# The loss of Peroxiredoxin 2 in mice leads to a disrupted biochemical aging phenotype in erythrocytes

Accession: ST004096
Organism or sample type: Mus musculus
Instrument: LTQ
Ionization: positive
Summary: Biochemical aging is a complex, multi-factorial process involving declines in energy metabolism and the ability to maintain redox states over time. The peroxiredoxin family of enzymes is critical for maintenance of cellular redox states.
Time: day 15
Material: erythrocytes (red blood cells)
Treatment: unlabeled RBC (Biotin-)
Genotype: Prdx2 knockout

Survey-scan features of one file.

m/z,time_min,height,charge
645.3,5.20,4.7e4,-
489.4,5.20,4.2e4,-
835.5,5.20,3.4e4,-
976.1,5.20,3.3e4,-
486.7,5.20,2.9e4,-
490.6,5.20,2.6e4,-
467.2,5.20,2.4e4,-
469.2,5.20,2.3e4,-
644.4,5.20,2.2e4,-
739.6,5.20,2.0e4,-
261.5,5.20,1.9e4,-
370.3,5.20,1.9e4,-
839.2,5.20,1.8e4,-
887.5,5.20,1.8e4,-
650.3,5.20,1.7e4,-
809.6,5.20,1.2e4,-
382.3,5.21,7.1e4,-
321.3,5.21,5.4e4,-
758.8,5.21,2.9e4,-
446.5,5.21,2.6e4,-
561.3,5.21,2.5e4,-
458.1,5.21,2.5e4,-
456.5,5.21,1.7e4,-
501.3,5.21,1.5e4,-
627.4,5.21,1.2e4,-
460.3,5.21,1.2e4,-
738.5,5.21,1.2e4,-
320.3,5.21,3.9e4,-
157.1,5.21,2.6e4,-
754.5,5.21,1.8e4,-
906.2,5.21,1.2e4,-
235.2,5.22,5.6e4,-
276.1,5.22,4.6e4,-
778.1,5.22,3.7e4,-
826.0,5.22,3.1e4,-
207.1,5.22,2.7e4,-
678.2,5.22,2.0e4,-
631.0,5.22,1.9e4,-
176.1,5.22,1.7e4,-
479.4,5.22,1.7e4,-
684.0,5.22,1.6e4,-
306.4,5.22,1.6e4,-
680.5,5.22,1.4e4,-
495.5,5.22,1.1e4,-
572.2,5.22,1.0e4,-
516.4,5.22,9.9e3,-
567.4,5.22,9.2e3,-
366.3,5.23,6.8e4,-
771.0,5.23,5.8e4,-
411.2,5.23,4.7e4,-
964.4,5.23,2.5e4,-
228.2,5.23,2.4e4,-
373.4,5.23,1.8e4,-
676.3,5.23,1.6e4,-
521.4,5.23,1.5e4,-
622.2,5.23,1.4e4,-
518.2,5.23,1.3e4,-
727.4,5.23,1.1e4,-
630.3,5.23,1.0e4,-
910.7,5.23,3.3e4,-
427.2,5.23,2.6e4,-
237.3,5.23,2.4e4,-
250.2,5.23,2.3e4,-
178.2,5.23,2.1e4,-
595.3,5.23,2.1e4,-
249.2,5.23,2.1e4,-
453.4,5.23,2.0e4,-
170.1,5.23,2.0e4,-
640.1,5.23,1.8e4,-
551.4,5.23,1.7e4,-
505.1,5.23,1.6e4,-
617.4,5.23,1.6e4,-
191.2,5.23,1.6e4,-
810.7,5.23,1.5e4,-
997.2,5.23,1.3e4,-
524.1,5.23,1.2e4,-
513.2,5.23,9.7e3,-
613.5,5.23,9.6e3,-
243.2,5.24,6.8e4,-
297.2,5.24,5.6e4,-
196.1,5.24,4.1e4,-
293.2,5.24,3.8e4,-
231.2,5.24,3.2e4,-
784.0,5.24,2.6e4,-
211.2,5.24,2.3e4,-
974.2,5.24,2.1e4,-
573.1,5.24,2.0e4,-
802.6,5.24,1.8e4,-
221.2,5.24,1.6e4,-
568.3,5.24,1.5e4,-
394.4,5.25,5.1e4,-
259.4,5.25,4.9e4,-
330.3,5.25,4.1e4,-
959.6,5.25,3.4e4,-
261.2,5.25,3.3e4,-
364.2,5.25,2.7e4,-
869.0,5.25,2.5e4,-
787.6,5.25,2.1e4,-
143.1,5.25,1.4e4,-
540.1,5.25,1.4e4,-
638.3,5.25,1.2e4,-
691.9,5.25,1.2e4,-
213.2,5.25,5.9e4,-
590.0,5.25,4.6e4,-
862.0,5.25,4.1e4,-
830.9,5.25,4.0e4,-
365.2,5.25,3.8e4,-
855.5,5.25,2.0e4,-
931.9,5.25,1.8e4,-
737.6,5.25,1.8e4,-
790.5,5.25,1.5e4,-
683.1,5.25,1.2e4,-
550.4,5.25,1.2e4,-
134.5,5.25,1.1e4,-
486.1,5.25,1.1e4,-
334.2,5.26,3.4e4,-
310.2,5.26,2.7e4,-
574.1,5.26,2.3e4,-
282.1,5.26,2.0e4,-
808.5,5.26,1.8e4,-
908.2,5.26,1.7e4,-
820.5,5.26,1.7e4,-
586.3,5.26,1.5e4,-
148.2,5.26,1.1e4,-
538.4,5.26,1.1e4,-
552.1,5.26,1.0e4,-
534.4,5.26,9.7e3,-
834.4,5.27,6.8e4,-
450.1,5.27,5.4e4,-
482.0,5.27,4.9e4,1
272.1,5.27,4.8e4,-
294.2,5.27,3.6e4,-
867.1,5.27,3.2e4,-
700.8,5.27,3.0e4,-
547.6,5.27,2.8e4,-
732.5,5.27,2.5e4,-
509.4,5.27,2.0e4,-
655.0,5.27,1.7e4,-
158.3,5.27,1.4e4,-
459.6,5.27,1.2e4,-
716.6,5.27,1.2e4,-
882.7,5.27,1.2e4,-
709.5,5.27,1.2e4,-
438.1,5.27,4.5e4,-
477.2,5.27,4.2e4,-
768.4,5.27,4.0e4,-
267.2,5.27,3.6e4,-
312.3,5.27,3.4e4,-
905.4,5.27,2.6e4,-
532.2,5.27,2.2e4,-
832.7,5.27,2.2e4,-
833.6,5.27,2.2e4,-
707.4,5.27,2.0e4,-
732.1,5.27,2.0e4,-
605.6,5.27,1.6e4,-
688.0,5.27,1.4e4,-
774.3,5.27,1.3e4,-
759.2,5.27,1.2e4,-
746.3,5.28,6.3e4,-
412.1,5.28,5.0e4,-
751.5,5.28,4.2e4,-
701.4,5.28,3.2e4,1
705.9,5.28,2.0e4,-
543.4,5.28,1.4e4,-
628.8,5.28,1.1e4,-
747.4,5.29,6.2e4,1
286.1,5.29,4.7e4,-
874.5,5.29,3.4e4,1
646.2,5.29,2.2e4,-
797.5,5.29,1.7e4,-
742.4,5.29,1.4e4,-
668.7,5.29,1.4e4,-
227.2,5.29,6.2e4,-
288.1,5.29,5.3e4,-
712.7,5.29,5.1e4,-
713.5,5.29,4.1e4,1
718.0,5.29,3.5e4,-
798.5,5.29,3.0e4,-
825.1,5.29,2.9e4,-
717.2,5.29,2.6e4,-
215.4,5.29,2.2e4,-
194.3,5.29,1.5e4,-
531.5,5.29,1.4e4,-
830.4,5.30,4.3e4,1
408.2,5.30,3.5e4,-
840.0,5.30,3.5e4,-
712.2,5.30,2.8e4,-
772.4,5.30,2.3e4,-
733.2,5.30,2.3e4,-
254.2,5.30,2.2e4,-
485.2,5.30,2.1e4,-
512.4,5.30,1.9e4,-
791.5,5.30,1.8e4,-
760.3,5.30,1.8e4,-
773.8,5.30,1.7e4,-
529.5,5.30,1.5e4,-
909.6,5.30,9.0e3,-
422.3,5.31,6.8e4,-
476.1,5.31,3.9e4,-
306.1,5.31,3.5e4,-
